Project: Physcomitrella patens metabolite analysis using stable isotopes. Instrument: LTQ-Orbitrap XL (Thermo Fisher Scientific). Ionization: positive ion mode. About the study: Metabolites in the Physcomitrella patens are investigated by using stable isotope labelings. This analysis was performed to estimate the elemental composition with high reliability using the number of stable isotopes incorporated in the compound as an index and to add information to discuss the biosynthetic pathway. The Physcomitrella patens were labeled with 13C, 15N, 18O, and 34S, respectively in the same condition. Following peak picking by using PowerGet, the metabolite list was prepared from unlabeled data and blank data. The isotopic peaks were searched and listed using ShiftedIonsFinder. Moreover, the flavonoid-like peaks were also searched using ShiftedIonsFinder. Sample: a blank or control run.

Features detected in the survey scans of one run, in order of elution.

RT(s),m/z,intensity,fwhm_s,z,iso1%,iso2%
311,185.117,4.5e3,156,-,-,-
311,271.188,4.2e3,13,-,-,-
311,267.099,2.9e3,13,-,-,-
313,209.105,2.9e4,13,-,-,-
313,575.105,2.4e4,13,1,26,23
313,409.271,2.3e4,16,1,19,-
313,268.855,2.2e4,10,-,-,-
313,275.915,2.0e4,13,-,-,-
313,501.087,1.8e4,13,1,21,29
313,321.219,1.8e4,16,1,20,-
313,317.115,1.6e4,16,-,-,-
313,287.162,1.6e4,10,-,-,-
313,1121.641,9.7e3,16,1,73,-
313,189.052,9.5e3,16,-,-,-
313,405.900,8.6e3,10,-,-,-
313,427.068,7.9e3,13,-,-,-
313,321.939,7.5e3,13,-,-,-
313,649.124,7.2e3,13,-,-,-
313,245.115,6.7e3,10,-,-,-
313,385.254,6.7e3,13,-,-,-
313,225.920,6.6e3,8,-,-,-
313,233.078,6.4e3,13,-,-,-
313,1139.652,5.6e3,8,1,79,-
313,184.893,5.6e3,13,-,-,-
313,293.188,5.3e3,16,-,-,-
313,335.198,4.9e3,13,-,-,-
313,389.926,4.4e3,10,-,-,-
313,578.771,4.1e3,23,-,-,-
313,168.921,4.0e3,10,-,-,-
313,327.193,4.0e3,10,-,-,-
313,211.073,4.0e3,10,-,-,-
313,259.941,3.9e3,10,-,-,-
313,197.058,3.9e3,23,-,-,-
313,325.178,3.7e3,10,-,-,-
313,231.099,3.5e3,13,-,-,-
313,225.052,3.4e3,16,-,-,-
313,465.334,3.3e3,16,-,-,-
313,292.985,3.1e3,10,-,-,-
316,237.136,4.5e3,10,-,-,-
316,353.049,3.1e3,16,-,-,-
319,518.172,1.2e4,10,-,-,-
324,152.579,3.1e4,10,-,-,-
324,143.574,2.8e4,10,-,-,-
324,227.035,2.3e4,41,-,-,-
324,237.019,5.3e3,41,-,-,-
324,209.006,3.3e3,142,-,-,-
326,266.160,5.3e3,10,-,-,-
326,176.930,4.0e3,10,-,-,-
326,471.246,3.2e3,15,-,-,-
326,158.958,3.1e3,15,-,-,-
326,304.248,3.0e3,66,-,-,-
329,219.949,2.9e4,13,-,-,-
329,301.888,2.8e4,13,-,-,-
329,237.977,2.7e4,18,-,-,-
329,217.957,2.7e4,13,-,-,-
329,265.972,2.5e4,18,-,-,-
329,187.957,2.4e4,13,-,-,-
329,436.342,2.4e4,20,1,25,-
329,100.510,2.3e4,10,-,-,-
329,128.951,2.3e4,13,-,-,-
329,259.050,2.0e4,15,-,-,-
329,176.972,1.7e4,10,-,-,-
329,236.975,1.6e4,15,-,-,-
329,274.007,1.6e4,13,-,-,-
329,204.985,1.5e4,18,-,-,-
329,140.962,1.5e4,13,-,-,-
329,181.988,1.5e4,13,-,-,-
329,225.988,1.4e4,10,-,-,-
329,306.999,1.4e4,18,-,-,-
329,280.004,1.3e4,13,-,-,-
329,237.959,1.3e4,13,-,-,-
329,143.959,1.2e4,13,-,-,-
329,194.941,1.2e4,13,-,-,-
329,111.522,1.2e4,10,-,-,-
329,197.993,1.1e4,10,-,-,-
329,159.962,1.0e4,10,-,-,-
329,190.951,1.0e4,13,-,-,-
329,234.959,1.0e4,15,-,-,-
329,283.983,9.0e3,13,-,-,-
329,223.988,9.0e3,29,-,-,-
329,218.024,8.8e3,15,-,-,-
329,130.966,8.7e3,13,-,-,-
329,113.017,8.4e3,10,-,-,-
329,209.024,8.3e3,41,-,-,-
329,282.963,8.0e3,18,-,-,-
329,189.958,7.5e3,10,-,-,-
329,281.001,7.1e3,15,-,-,-
329,310.053,7.0e3,24,-,-,-
329,297.015,6.8e3,15,-,-,-
329,277.009,6.8e3,15,-,-,-
329,171.993,6.7e3,10,-,-,-
329,117.935,6.6e3,15,-,-,-
329,255.988,6.3e3,23,-,-,-
329,271.087,6.0e3,10,-,-,-
329,207.969,6.0e3,15,-,-,-
329,217.998,5.9e3,13,-,-,-
329,243.019,5.8e3,10,-,-,-
329,397.191,5.6e3,22,-,-,-
329,277.965,5.3e3,10,-,-,-
329,242.035,5.2e3,18,-,-,-
329,189.962,4.8e3,13,-,-,-
329,192.953,4.8e3,15,-,-,-
329,443.215,4.7e3,15,-,-,-
329,456.918,4.2e3,10,-,-,-
329,181.951,3.9e3,10,-,-,-
329,231.984,3.3e3,15,-,-,-
329,254.949,3.1e3,13,-,-,-
329,183.138,3.1e3,58,-,-,-
329,213.923,2.8e3,15,-,-,-
329,197.117,2.8e3,20,-,-,-
329,202.996,2.8e3,28,-,-,-
329,151.112,2.7e3,100,-,-,-
331,268.103,1.0e4,12,-,-,-
331,667.229,6.9e3,12,-,-,-
331,416.374,6.8e3,18,-,-,-
331,265.112,5.9e3,10,-,-,-
331,206.022,4.5e3,118,-,-,-
331,508.188,4.0e3,18,-,-,-
331,314.269,3.3e3,22,-,-,-
331,252.048,3.2e3,63,-,-,-
331,232.154,3.1e3,15,-,-,-
331,196.154,2.9e3,18,-,-,-
331,131.070,2.7e3,144,-,-,-
331,306.264,2.7e3,58,-,-,-
334,335.074,2.3e4,12,-,-,-
334,505.176,1.6e4,12,-,-,-
334,522.203,1.5e4,12,-,-,-
334,195.993,1.3e4,23,-,-,-
334,232.974,5.1e3,32,-,-,-
334,578.822,3.0e3,12,-,-,-
336,243.026,2.4e4,14,-,-,-
336,260.053,7.3e3,12,-,-,-
336,142.026,6.8e3,10,-,-,-
336,225.016,3.4e3,10,-,-,-
339,181.071,3.1e4,12,-,-,-
339,280.995,3.0e4,12,-,-,-
339,261.037,2.9e4,17,-,-,-
339,150.076,2.6e4,10,-,-,-
339,297.058,1.9e4,9,-,-,-
339,138.512,1.4e4,10,-,-,-
339,160.025,1.3e4,10,-,-,-
339,203.053,1.1e4,10,-,-,-
339,278.064,1.0e4,14,-,-,-
339,418.041,9.6e3,28,-,-,-
339,160.044,9.5e3,11,-,-,-
339,219.538,8.9e3,10,-,-,-
339,147.517,8.3e3,10,-,-,-
339,163.060,6.9e3,10,-,-,-
339,251.034,6.6e3,9,-,-,-
339,536.182,5.4e3,12,-,-,-
339,110.522,4.5e3,29,-,-,-
339,319.019,3.6e3,9,-,-,-
341,151.039,3.1e4,12,-,-,-
341,372.017,3.0e4,11,-,-,-
341,228.544,2.9e4,9,-,-,-
341,297.040,2.2e4,14,-,-,-
341,179.538,1.1e4,11,-,-,-
341,158.027,9.3e3,9,-,-,-
341,343.064,8.9e3,9,-,-,-
341,164.092,8.4e3,11,-,-,-
341,476.161,7.1e3,9,-,-,-
341,216.063,6.6e3,9,-,-,-
341,325.993,5.8e3,25,-,-,-
341,277.139,4.5e3,14,-,-,-
341,325.053,4.4e3,11,-,-,-
341,104.103,4.2e3,9,-,-,-
341,389.087,4.0e3,9,-,-,-
341,109.028,3.5e3,9,-,-,-
344,116.034,3.2e4,11,-,-,-
344,148.073,1.2e4,9,-,-,-
344,407.106,5.4e3,11,-,-,-
344,187.500,5.0e3,9,-,-,-
344,197.662,4.6e3,23,-,-,-
344,188.609,2.9e3,43,-,-,-
346,293.146,3.3e4,9,-,-,-
346,147.080,1.3e4,11,-,-,-
346,131.053,1.3e4,9,-,-,-
346,245.993,7.7e3,13,-,-,-
346,147.085,7.5e3,9,-,-,-
346,239.935,6.9e3,11,-,-,-
346,537.354,6.4e3,11,-,-,-
346,147.069,5.5e3,9,-,-,-
346,130.048,4.5e3,21,-,-,-
346,376.981,3.8e3,9,-,-,-
348,140.011,1.2e4,13,-,-,-
348,170.057,6.4e3,13,-,-,-
348,193.930,6.2e3,13,-,-,-
348,330.957,5.4e3,11,-,-,-
348,238.928,5.1e3,11,-,-,-
348,147.086,4.6e3,9,-,-,-
348,173.021,4.4e3,9,-,-,-
348,289.930,3.9e3,9,-,-,-
348,335.955,2.9e3,9,-,-,-
350,222.951,2.7e4,9,-,-,-
350,131.930,2.2e4,9,-,-,-
350,253.092,1.8e4,11,-,-,-
350,174.953,1.6e4,11,-,-,-
350,288.129,1.3e4,16,-,-,-
350,405.009,1.2e4,13,-,-,-
350,584.089,7.4e3,16,-,-,-
350,560.182,7.1e3,11,-,-,-
352,258.110,1.7e4,9,-,-,-
352,173.117,5.6e3,66,-,-,-
352,279.232,3.2e3,61,-,-,-
352,146.063,2.8e3,36,-,-,-
355,311.993,1.7e4,12,-,-,-
355,102.055,1.6e4,12,-,-,-
355,272.964,1.6e4,9,-,-,-
355,374.129,1.0e4,12,-,-,-
355,265.023,9.0e3,24,-,-,-
355,249.046,6.1e3,20,-,-,-
355,258.118,5.9e3,19,-,-,-
355,313.990,5.7e3,9,-,-,-
357,261.037,3.4e4,19,-,-,-
357,297.058,3.3e4,24,-,-,-
357,176.103,2.6e4,10,-,-,-
357,130.526,2.4e4,22,-,-,-
357,299.062,1.7e4,17,-,-,-
357,328.124,1.5e4,10,-,-,-
357,513.031,1.3e4,15,-,-,-
357,453.027,1.2e4,10,-,-,-
357,147.517,1.1e4,17,-,-,-
357,343.064,9.7e3,19,-,-,-
357,158.027,8.8e3,22,-,-,-
357,243.967,8.5e3,17,-,-,-
357,445.087,8.1e3,20,-,-,-
357,122.537,7.6e3,22,-,-,-
357,271.041,6.7e3,24,-,-,-
357,352.082,6.5e3,20,-,-,-
357,200.546,6.3e3,15,-,-,-
357,197.961,6.2e3,10,-,-,-
357,459.111,5.4e3,10,-,-,-
357,483.069,5.4e3,12,-,-,-
357,193.071,5.3e3,17,-,-,-
357,143.143,4.6e3,166,-,-,-
357,282.588,4.2e3,10,-,-,-
357,608.089,4.1e3,10,-,-,-
357,199.133,3.9e3,281,-,-,-
359,667.229,3.3e4,12,1,26,-
359,412.050,3.1e4,17,-,-,-
359,282.087,2.8e4,15,-,-,-
359,166.053,2.7e4,10,-,-,-
359,297.040,2.5e4,17,-,-,-
359,309.129,2.5e4,12,-,-,-
359,504.041,2.4e4,10,-,-,-
359,649.219,2.2e4,10,1,25,-
359,361.134,2.1e4,10,-,-,-
359,219.538,1.8e4,10,-,-,-
359,372.119,1.8e4,10,2,30,-
359,512.022,1.6e4,15,-,-,-
359,478.627,1.5e4,12,-,-,-
359,290.577,1.4e4,12,-,-,-
359,297.064,1.3e4,15,2,41,-
359,228.108,1.2e4,22,-,-,-
359,470.139,1.2e4,10,-,-,-
359,225.035,1.2e4,20,-,-,-
359,277.992,1.2e4,22,-,-,-
359,378.161,1.1e4,12,-,-,-
359,183.086,1.1e4,12,-,-,-
359,295.024,1.1e4,17,-,-,-
359,181.071,9.6e3,12,-,-,-
359,179.538,9.1e3,12,-,-,-
359,405.051,8.7e3,12,-,-,-
359,461.059,8.6e3,12,-,-,-
359,161.023,8.1e3,20,-,-,-
359,170.533,8.0e3,15,-,-,-
359,332.967,7.8e3,14,-,-,-
359,444.020,7.4e3,10,-,-,-
359,230.541,5.1e3,15,-,-,-
359,243.045,4.8e3,22,-,-,-
359,331.959,4.2e3,22,-,-,-
359,234.990,3.5e3,17,-,-,-
359,410.051,3.4e3,15,-,-,-
359,266.062,3.3e3,22,-,-,-
362,430.041,3.1e4,15,1,26,-
362,415.054,2.8e4,15,-,-,-
362,289.057,2.7e4,15,2,22,-
362,192.055,2.0e4,20,-,-,-
362,160.025,1.8e4,22,-,-,-
362,143.050,1.7e4,20,-,-,-
362,306.059,1.3e4,10,-,-,-
362,220.557,1.0e4,15,-,-,-
362,207.033,9.9e3,15,2,44,-
362,401.087,9.8e3,12,-,-,-
362,414.550,9.3e3,15,-,-,-
362,396.091,9.2e3,10,-,-,-
362,164.092,6.9e3,10,-,-,-
362,300.060,6.8e3,15,-,-,-
362,216.028,6.6e3,15,-,-,-
362,197.066,6.5e3,22,-,-,-
362,293.019,6.1e3,22,-,-,-
362,190.020,6.0e3,10,-,-,-
362,610.104,5.8e3,10,-,-,-
362,444.056,5.1e3,15,-,-,-
362,229.544,5.0e3,10,-,-,-
362,149.023,5.0e3,53,-,-,-
362,324.518,4.8e3,12,-,-,-
362,313.067,4.8e3,10,-,-,-
362,227.545,4.3e3,17,-,-,-
362,212.569,4.0e3,10,-,-,-
362,365.004,3.5e3,12,-,-,-
362,283.086,3.5e3,12,-,-,-
362,276.017,3.3e3,20,-,-,-
364,417.160,3.4e4,12,-,-,-
364,179.055,3.3e4,12,-,-,-
364,565.156,2.8e4,12,-,-,-
364,366.140,2.6e4,10,-,-,-
364,324.014,2.5e4,12,-,-,-
364,214.092,2.0e4,12,-,-,-
364,255.108,1.5e4,10,-,-,-
364,129.507,1.2e4,22,-,-,-
364,133.049,1.0e4,12,-,-,-
364,266.123,9.4e3,12,-,-,-
364,307.102,7.1e3,10,-,-,-
364,321.998,5.9e3,17,-,-,-
364,198.102,5.5e3,15,-,-,-
364,295.983,4.5e3,15,-,-,-
364,592.114,4.3e3,10,-,-,-
364,322.022,4.0e3,25,-,-,-
367,261.977,3.3e4,12,-,-,-
367,900.204,2.2e4,10,-,-,-
367,139.531,1.7e4,22,-,-,-
367,209.031,1.6e4,17,-,-,-
367,219.027,1.4e4,20,-,-,-
367,226.129,1.3e4,15,-,-,-
367,689.211,1.1e4,10,-,-,-
367,223.081,9.5e3,12,-,-,-
367,765.206,7.9e3,10,-,-,-
367,305.967,7.5e3,15,-,-,-
367,271.081,7.2e3,10,-,-,-
367,383.116,7.0e3,17,-,-,-
367,210.028,6.9e3,15,-,-,-
367,141.015,5.9e3,20,-,-,-
367,275.993,4.9e3,15,-,-,-
367,219.068,4.8e3,17,-,-,-
367,578.753,3.9e3,20,-,-,-
367,406.102,3.8e3,15,-,-,-
367,252.038,3.7e3,15,-,-,-
369,720.141,1.9e4,12,1,34,-
369,256.103,1.8e4,13,-,-,-
369,118.086,1.2e4,10,-,-,-
369,400.030,1.1e4,12,1,39,-
369,558.088,1.1e4,10,-,-,-
369,221.066,9.4e3,13,-,-,-
369,185.044,8.5e3,10,-,-,-
369,353.092,7.8e3,10,-,-,-
369,233.024,6.6e3,12,-,-,-
369,361.580,6.6e3,10,-,-,-
369,239.076,6.4e3,8,-,-,-
369,376.145,6.3e3,10,-,-,-
369,308.001,5.1e3,18,-,-,-
369,371.077,4.0e3,17,-,-,-
369,329.970,3.6e3,10,-,-,-
369,227.011,3.5e3,12,-,-,-
369,167.034,3.5e3,13,-,-,-
369,167.055,3.0e3,35,-,-,-
372,146.081,8.9e3,13,-,-,-
372,153.076,8.7e3,10,-,-,-
372,176.092,7.7e3,15,-,-,-
372,508.189,4.7e3,27,-,-,-
372,271.973,3.2e3,30,-,-,-
374,191.103,1.7e4,8,-,-,-
374,265.972,1.4e4,18,-,-,-
374,117.102,7.1e3,10,-,-,-
374,128.951,6.3e3,36,-,-,-
374,176.972,3.3e3,10,-,-,-
374,196.097,3.2e3,66,-,-,-
374,204.123,2.8e3,23,-,-,-
374,157.086,2.7e3,13,-,-,-
377,111.020,2.9e4,15,-,-,-
377,112.018,9.5e3,25,-,-,-
377,306.999,7.2e3,13,-,-,-
377,202.951,5.4e3,69,-,-,-
377,222.097,4.4e3,10,-,-,-
377,283.983,4.1e3,10,-,-,-
377,186.981,3.8e3,10,-,-,-
377,194.941,3.6e3,15,-,-,-
377,194.042,3.3e3,10,-,-,-
377,159.965,3.3e3,10,-,-,-
377,206.022,2.9e3,13,-,-,-
377,110.522,2.9e3,18,-,-,-
377,219.031,2.9e3,15,-,-,-
377,255.030,2.9e3,15,-,-,-
377,281.001,2.8e3,10,-,-,-
379,227.035,2.9e4,18,-,-,-
379,233.983,2.3e4,18,1,16,-
379,178.027,1.7e4,18,-,-,-
379,196.038,5.0e3,13,-,-,-
379,254.009,4.8e3,10,-,-,-
379,304.892,4.6e3,10,-,-,-
379,138.507,4.6e3,10,-,-,-
379,255.988,4.4e3,10,-,-,-
379,149.023,3.9e3,18,-,-,-
379,251.050,3.2e3,18,-,-,-
379,464.373,2.9e3,10,-,-,-
382,272.134,3.0e4,10,-,-,-
382,255.108,2.4e4,10,-,-,-
382,174.076,1.7e4,10,-,-,-
382,196.154,3.8e3,25,-,-,-
384,276.119,2.3e4,12,-,-,-
